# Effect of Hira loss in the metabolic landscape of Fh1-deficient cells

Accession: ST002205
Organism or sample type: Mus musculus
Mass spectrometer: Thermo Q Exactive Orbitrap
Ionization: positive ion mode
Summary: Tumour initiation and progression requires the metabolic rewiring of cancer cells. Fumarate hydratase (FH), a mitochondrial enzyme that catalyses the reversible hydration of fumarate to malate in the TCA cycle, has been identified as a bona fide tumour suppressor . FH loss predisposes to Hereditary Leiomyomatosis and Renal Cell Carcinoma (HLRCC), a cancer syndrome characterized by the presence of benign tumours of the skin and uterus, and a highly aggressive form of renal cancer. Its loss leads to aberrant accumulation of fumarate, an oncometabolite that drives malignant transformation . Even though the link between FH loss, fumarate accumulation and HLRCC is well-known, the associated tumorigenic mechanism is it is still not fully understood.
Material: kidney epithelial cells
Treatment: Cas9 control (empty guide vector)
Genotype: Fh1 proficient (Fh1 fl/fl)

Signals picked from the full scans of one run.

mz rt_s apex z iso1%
137.115 251 2.5e5 - -
118.052 251 2.5e5 - -
118.080 252 1.8e6 - -
297.159 252 6.0e5 - -
212.081 252 5.7e5 - -
414.259 252 4.2e5 - -
118.119 252 4.0e5 - -
515.315 253 1.3e6 - -
118.078 253 1.0e6 - -
262.143 253 4.5e5 - -
381.177 253 3.3e5 - -
359.217 253 2.8e5 - -
128.070 254 1.4e6 - -
244.151 254 7.4e5 - -
461.264 254 3.6e5 - -
119.083 255 2.8e6 - -
130.086 255 2.4e6 - -
141.066 255 7.2e5 - -
444.270 255 5.1e5 - -
446.166 257 6.1e5 - -
172.060 257 4.2e5 - -
112.051 257 4.0e5 - -
189.087 258 2.8e6 - -
132.109 258 1.6e6 - -
371.217 258 8.8e5 - -
132.110 258 8.0e5 - -
193.095 258 7.0e5 - -
176.139 258 6.7e5 - -
115.075 258 6.3e5 - -
87.093 258 5.2e5 - -
339.621 258 4.7e5 - -
244.118 258 4.0e5 - -
370.233 259 1.5e6 - -
396.168 259 7.1e5 - -
506.205 259 7.0e5 - -
288.191 259 5.0e5 - -
458.102 260 1.1e6 1 17
118.100 260 5.7e5 - -
211.069 260 4.5e5 - -
280.139 260 3.9e5 - -
183.078 260 3.7e5 - -
134.109 261 8.0e5 - -
80.050 261 5.7e5 - -
132.119 261 5.2e5 - -
684.202 261 5.1e5 - -
82.065 261 4.6e5 - -
97.040 261 4.5e5 - -
462.096 261 4.3e5 - -
86.099 262 3.8e5 - -
102.091 262 3.2e5 - -
758.567 264 7.0e5 - -
166.107 264 5.6e5 - -
185.092 264 3.5e5 - -
102.055 264 2.9e5 - -
758.220 264 2.7e5 - -
388.196 264 2.4e5 - -
104.053 265 2.7e6 - -
272.125 265 7.0e5 - -
212.112 265 4.2e5 - -
410.184 265 3.2e5 - -
507.208 265 2.8e5 - -
190.090 265 2.4e5 - -
615.261 265 2.3e5 - -
320.181 266 2.8e5 - -
269.088 266 2.7e5 - -
366.210 266 2.4e5 - -
248.149 267 8.6e5 - -
164.092 267 8.1e5 - -
137.046 267 5.7e5 - -
438.179 267 5.7e5 - -
193.133 267 4.8e5 - -
227.114 267 4.5e5 - -
148.060 267 4.1e5 - -
98.983 267 3.2e5 - -
174.185 267 2.5e5 - -
506.223 267 2.5e5 - -
102.055 268 1.0e6 - -
142.086 268 5.1e5 - -
101.060 268 3.1e5 - -
178.123 268 3.0e5 - -
243.149 268 2.4e5 - -
213.123 269 1.8e6 1 13
216.123 269 2.3e5 - -
381.177 269 2.3e5 - -
150.051 270 1.8e6 - -
447.160 270 2.5e5 - -
505.221 272 7.6e5 - -
336.147 272 5.4e5 - -
280.121 272 5.3e5 - -
133.036 272 4.4e5 - -
213.112 272 2.4e5 - -
532.268 273 2.0e6 - -
212.084 273 2.0e6 - -
88.076 273 1.4e6 - -
191.085 273 1.1e6 - -
87.026 273 7.1e5 - -
363.141 273 4.7e5 - -
421.200 273 4.6e5 - -
205.082 273 4.4e5 - -
166.053 273 4.2e5 - -
105.037 273 3.9e5 - -
246.108 273 3.3e5 - -
237.169 273 2.6e5 - -
85.028 273 2.5e5 - -
383.204 273 2.3e5 - -
388.189 274 6.1e5 - -
478.055 274 5.8e5 - -
212.078 274 5.0e5 - -
158.154 274 3.8e5 - -
174.124 274 2.4e5 - -
102.055 275 2.1e6 - -
420.168 275 3.2e5 - -
462.226 275 3.0e5 - -
115.021 275 2.9e5 - -
480.052 275 2.3e5 - -
150.063 276 2.2e6 - -
150.066 276 1.0e6 - -
151.055 276 9.8e5 - -
270.148 276 5.3e5 - -
389.173 276 3.0e5 - -
227.064 276 2.8e5 - -
212.117 276 2.7e5 - -
533.271 277 5.8e5 - -
362.149 277 5.8e5 - -
298.096 277 5.0e5 - -
134.031 279 6.1e5 - -
476.058 279 5.2e5 - -
148.043 279 3.4e5 - -
221.138 279 2.3e5 - -
214.099 280 2.1e6 1 15
150.053 280 1.2e6 - -
212.081 280 7.3e5 - -
382.200 281 1.2e6 - -
213.094 281 1.2e6 - -
171.149 281 6.5e5 - -
425.177 281 4.9e5 - -
342.139 281 3.0e5 - -
133.072 281 2.5e5 - -
146.165 283 9.4e5 - -
212.081 283 7.7e5 - -
119.016 283 6.3e5 - -
236.073 283 2.9e5 - -
138.055 284 6.6e5 - -
129.066 284 4.7e5 - -
136.043 284 2.4e5 - -
428.275 286 7.5e5 - -
424.186 286 7.5e5 - -
186.222 286 6.8e5 - -
231.124 286 5.3e5 - -
656.251 286 4.6e5 - -
305.251 287 4.7e5 - -
331.201 287 3.1e5 - -
185.128 287 2.8e5 - -
275.258 287 2.7e5 - -
289.139 287 2.6e5 - -
112.076 288 2.9e5 - -
207.103 288 2.5e5 - -
232.117 289 3.9e5 - -
98.984 290 4.7e5 - -
217.107 290 3.1e5 - -
118.065 291 8.0e5 - -
130.065 291 3.9e5 - -
226.107 291 3.9e5 - -
285.180 291 3.3e5 - -
212.078 291 3.3e5 - -
128.082 291 2.5e5 - -
227.079 291 2.3e5 - -
146.060 293 1.5e6 1 11
132.081 293 7.9e5 - -
144.081 293 7.6e5 - -
587.306 293 7.2e5 1 29
98.984 293 4.6e5 - -
198.124 293 2.9e5 - -
531.097 293 2.5e5 - -
159.092 294 1.4e6 - -
409.186 294 1.1e6 - -
206.095 294 4.7e5 - -
246.124 294 4.2e5 - -
109.076 294 3.0e5 - -
398.174 294 2.9e5 - -
123.092 294 2.6e5 - -
205.089 295 4.1e5 - -
611.184 295 3.5e5 - -
170.060 295 2.8e5 - -
199.105 296 1.1e6 - -
170.117 296 5.7e5 - -
141.113 296 4.7e5 - -
372.065 296 4.5e5 - -
374.062 296 4.2e5 - -
207.104 296 4.1e5 - -
139.073 296 3.8e5 - -
114.066 297 7.5e5 - -
157.170 297 5.3e5 - -
125.107 297 3.6e5 - -
130.050 297 3.3e5 - -
124.059 297 3.3e5 - -
257.124 297 3.2e5 - -
128.071 297 3.2e5 - -
410.191 297 2.8e5 - -
139.050 298 2.2e6 - -
140.011 298 3.3e5 - -
169.097 298 3.0e5 - -
316.162 298 2.7e5 - -
170.081 298 2.7e5 - -
188.111 298 2.4e5 - -
202.107 298 2.3e5 - -
190.107 300 8.5e5 - -
188.958 300 5.3e5 - -
288.144 300 4.4e5 - -
158.081 300 4.2e5 - -
346.031 300 4.1e5 - -
332.005 300 3.7e5 - -
161.092 300 2.9e5 - -
686.200 300 2.7e5 - -
79.021 301 2.3e6 - -
88.076 301 1.9e6 - -
74.097 301 1.7e6 - -
228.097 301 9.4e5 1 17
190.957 301 5.3e5 - -
100.112 301 4.4e5 - -
98.984 301 3.8e5 - -
405.172 301 2.6e5 - -
270.148 301 2.3e5 - -
315.158 302 1.8e6 - -
157.061 302 9.6e5 - -
126.066 302 3.0e5 - -
199.180 302 2.3e5 - -
258.108 303 4.2e5 - -
120.065 303 4.1e5 - -
177.055 306 3.1e5 - -
185.092 307 3.0e5 - -
136.062 307 3.0e5 - -
90.091 309 2.7e6 - -
455.180 309 1.8e6 1 21
136.112 309 1.4e6 - -
86.060 309 7.7e5 - -
74.060 309 4.8e5 - -
126.055 309 4.8e5 - -
100.076 309 4.1e5 - -
129.102 309 4.1e5 - -
88.112 309 3.9e5 - -
205.118 309 3.9e5 - -
156.138 309 3.5e5 - -
174.992 309 2.5e5 - -
112.050 310 1.4e6 - -
99.055 310 4.0e5 - -
132.102 311 2.5e6 - -
405.199 311 4.4e5 - -
144.065 311 2.5e5 - -
204.134 313 8.8e5 - -
276.195 313 5.6e5 - -
182.048 313 5.0e5 - -
111.117 313 4.7e5 - -
265.138 313 3.9e5 - -
486.280 313 3.7e5 - -
258.153 313 2.9e5 - -
246.133 313 2.8e5 - -
284.196 313 2.5e5 - -
323.174 314 5.1e5 - -
476.225 314 5.0e5 1 28
353.207 314 4.1e5 - -
332.999 315 4.1e5 - -
172.097 315 2.5e5 - -
188.092 315 2.4e5 - -
429.278 315 2.4e5 - -
204.087 316 4.9e5 - -
218.102 316 2.4e5 - -
414.259 317 4.3e5 - -
127.086 317 3.0e5 - -
271.165 317 2.3e5 - -
212.081 318 8.1e5 - -
359.184 318 4.6e5 - -
212.112 318 4.5e5 - -
127.050 318 3.4e5 - -
332.185 320 3.9e5 - -
227.114 320 2.6e5 - -
136.087 321 3.8e5 - -
126.074 321 2.7e5 - -
212.087 322 1.7e6 - -
149.023 322 6.0e5 - -
168.069 322 4.5e5 - -
286.201 322 4.4e5 - -
151.096 322 4.2e5 - -
98.984 322 4.2e5 - -
195.123 322 4.2e5 - -
318.154 322 3.6e5 - -
472.232 322 3.5e5 - -
342.202 322 2.9e5 - -
165.102 322 2.4e5 - -
438.378 322 2.3e5 - -
116.071 323 2.5e6 - -
261.144 323 2.2e6 - -
212.106 323 1.7e6 - -
166.107 323 1.6e6 - -
261.159 323 2.8e5 - -
229.118 323 2.8e5 - -
302.138 323 2.4e5 - -
329.173 324 1.6e6 - -
190.117 324 4.3e5 - -
227.139 324 3.1e5 - -
358.233 324 2.5e5 - -
172.116 325 2.0e6 - -
130.159 325 1.1e6 - -
212.109 325 7.5e5 - -
138.066 325 4.1e5 - -
79.021 327 2.2e6 - -
215.094 327 9.5e5 - -
444.086 327 9.4e5 - -
297.159 327 5.1e5 - -
326.159 327 2.3e5 - -
118.080 328 7.1e5 - -
760.583 328 6.1e5 1 51
203.139 328 4.9e5 - -
357.220 328 3.1e5 - -
152.057 328 2.8e5 - -
118.081 329 1.6e6 - -
396.168 329 8.4e5 1 24
394.189 329 6.0e5 - -
438.178 329 6.0e5 1 29
786.599 329 4.6e5 - -
685.202 329 3.2e5 - -
177.087 329 3.0e5 - -
507.208 329 2.4e5 - -
275.103 330 2.9e5 - -
144.102 330 2.8e5 - -
538.162 331 3.1e5 - -
436.232 331 2.4e5 - -
126.091 331 2.4e5 - -
506.205 332 7.9e5 - -
280.121 332 5.6e5 - -
336.147 332 5.3e5 - -
505.275 332 2.7e5 - -
341.173 332 2.7e5 - -
332.170 332 2.5e5 - -
344.170 332 2.3e5 - -
318.169 332 2.3e5 - -
380.173 334 8.3e5 - -
732.552 334 3.8e5 1 25
787.602 334 3.1e5 - -
419.184 334 2.2e5 - -
228.123 335 1.3e6 - -
356.217 335 1.2e6 - -
501.299 335 1.1e6 - -
270.148 335 9.2e5 - -
336.180 335 5.3e5 - -
98.984 335 3.9e5 - -
144.065 335 2.3e5 - -
119.083 336 1.1e6 - -
96.081 336 9.1e5 - -
128.141 336 7.5e5 - -
126.131 336 5.6e5 - -
262.143 336 4.9e5 1 18
198.112 336 3.8e5 - -
410.183 336 3.8e5 - -
210.112 336 2.6e5 - -
125.130 337 2.3e6 - -
505.221 337 8.1e5 - -
126.141 337 5.3e5 - -
421.200 337 4.7e5 - -
193.095 337 2.9e5 - -
521.285 337 2.3e5 - -
430.254 338 6.0e5 - -
79.125 338 4.8e5 - -
388.196 338 4.4e5 - -
448.081 338 3.3e5 - -
80.049 338 3.0e5 - -
365.252 338 2.4e5 - -
470.238 338 2.3e5 - -
422.184 339 9.5e5 - -
357.201 339 8.5e5 - -
446.083 339 7.4e5 - -
127.133 339 3.5e5 - -
247.129 339 3.5e5 - -
118.095 339 3.3e5 - -
758.567 339 3.0e5 1 77
167.163 341 1.7e6 1 11
196.080 341 4.1e5 - -
331.201 341 3.0e5 - -
452.136 341 2.8e5 - -
388.254 341 2.4e5 - -
88.076 342 1.6e6 - -
126.132 342 6.1e5 - -
212.078 342 3.9e5 - -
135.101 342 2.5e5 - -
508.346 343 1.2e6 1 27
364.268 343 3.5e5 - -
232.118 343 3.1e5 - -
244.133 343 2.6e5 - -
126.074 343 2.3e5 - -
384.179 344 5.7e5 - -
337.224 344 5.2e5 - -
237.169 344 2.4e5 - -
502.301 344 2.3e5 - -
173.092 345 2.6e6 1 8
70.065 345 2.4e6 - -
454.133 345 2.9e5 - -
205.037 345 2.4e5 - -
139.050 346 3.0e5 - -
212.117 346 2.8e5 - -
90.091 348 2.1e6 - -
